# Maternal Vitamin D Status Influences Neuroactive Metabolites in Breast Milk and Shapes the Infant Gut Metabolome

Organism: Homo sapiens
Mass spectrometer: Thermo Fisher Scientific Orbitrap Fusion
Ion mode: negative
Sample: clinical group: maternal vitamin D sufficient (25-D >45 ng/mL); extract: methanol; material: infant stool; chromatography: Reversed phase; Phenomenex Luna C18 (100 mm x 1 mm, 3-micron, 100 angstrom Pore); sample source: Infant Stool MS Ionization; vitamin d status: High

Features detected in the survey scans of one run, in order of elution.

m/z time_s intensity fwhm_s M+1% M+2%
327.2650 1027 2.3e4 7 - -
520.3280 1028 2.8e4 9 - -
217.0424 1028 2.1e4 12 - -
529.2842 1030 5.5e4 28 - -
443.2569 1032 5.9e4 9 27 31
525.2161 1032 2.7e4 9 - -
475.2677 1034 6.2e4 9 28 -
117.0192 1034 5.5e4 2 - -
552.2029 1034 3.9e4 8 46 -
362.9554 1034 2.2e4 7 - -
621.2749 1034 2.1e4 10 - -
493.3171 1036 4.8e4 14 35 -
247.0612 1037 2.5e4 11 - -
548.3054 1037 6.5e4 8 41 -
362.9828 1037 2.3e4 10 - -
393.2644 1038 3.0e4 7 30 -
301.1556 1039 6.7e4 11 22 -
465.3220 1039 6.9e4 9 35 -
401.2331 1039 2.9e4 10 28 -
552.3367 1039 2.3e4 8 57 -
117.0192 1040 6.0e4 19 - -
362.9560 1040 2.2e4 26 - -
176.8433 1041 2.3e4 98 - -
509.3121 1042 6.2e4 17 32 -
489.2432 1042 2.9e4 16 - -
489.2328 1042 2.8e4 17 33 -
594.3643 1042 4.9e4 7 38 -
330.2470 1042 3.3e4 7 22 -
463.3064 1043 4.4e4 12 - -
523.2663 1043 3.5e4 7 25 -
267.1603 1043 3.2e4 7 - -
550.1873 1044 5.5e4 13 - -
553.1957 1046 3.1e4 13 - -
539.7974 1046 2.4e4 12 - -
530.2794 1047 6.4e4 22 - -
474.2553 1047 5.3e4 12 17 -
131.0713 1047 1.2e5 4 - -
551.1946 1047 5.6e4 12 - -
478.3174 1047 4.9e4 18 37 -
112.9855 1047 4.6e4 6 - -
453.9716 1047 2.4e4 3 - -
448.5932 1047 2.4e4 3 - -
495.2965 1047 2.3e4 12 - -
451.2516 1048 1.1e5 8 36 -
451.2553 1048 5.0e4 5 - -
451.2463 1048 3.8e4 10 - -
452.2644 1049 5.8e4 3 - -
443.2388 1049 4.0e4 11 - -
523.2007 1049 2.5e4 11 39 -
112.8190 1049 2.3e4 10 - -
454.2780 1050 9.2e4 10 11 -
112.8177 1050 4.7e4 10 - -
452.2537 1050 3.6e4 8 - -
129.0557 1050 1.3e5 1 - -
596.1921 1051 8.4e4 11 - -
539.2956 1051 3.4e4 12 - -
452.2577 1051 2.2e4 2 - -
534.3438 1052 4.3e4 8 40 -
597.1954 1052 2.9e4 11 - -
494.3205 1053 3.0e4 8 15 -
570.3431 1053 2.8e4 8 58 -
507.2964 1054 3.2e4 13 - -
603.2821 1054 2.3e4 26 41 -
504.2141 1054 2.0e4 11 - -
461.2906 1055 2.5e4 11 29 -
112.9855 1056 5.1e4 6 - -
538.2878 1056 2.4e4 8 - -
437.2909 1057 4.9e4 8 32 -
607.3133 1057 2.5e4 13 39 -
131.0714 1058 1.2e5 2 - -
449.2732 1058 6.1e4 6 - -
117.0192 1058 5.7e4 7 - -
521.1850 1058 4.3e4 8 32 -
449.2306 1058 2.6e4 5 - -
345.1930 1058 2.5e4 13 - -
439.2258 1058 1.2e5 9 27 35
452.2632 1058 5.5e4 7 - -
344.1896 1059 1.3e5 13 - -
467.2649 1059 4.6e4 9 - -
112.3138 1059 2.9e4 8 - -
594.1765 1060 1.1e5 8 33 -
544.2588 1060 7.6e4 17 - -
356.2626 1060 2.4e4 8 - -
549.1794 1060 4.8e4 10 - -
145.0506 1060 3.7e4 6 - -
551.1800 1060 3.0e4 9 32 36
627.3745 1062 2.9e4 18 - -
545.2621 1063 2.1e4 20 - -
572.3258 1063 2.9e4 20 - -
486.3437 1063 2.0e4 7 - -
411.1845 1064 1.4e5 23 24 -
145.0506 1064 3.5e4 12 - -
599.2507 1064 1.2e5 8 - -
634.2959 1064 4.6e4 9 - -
399.1844 1065 7.9e4 24 - -
301.1192 1065 2.2e4 8 - -
633.2925 1066 1.3e5 8 - -
600.2541 1066 4.4e4 8 15 -
637.2875 1066 2.1e4 20 40 -
117.0192 1066 5.9e4 6 - -
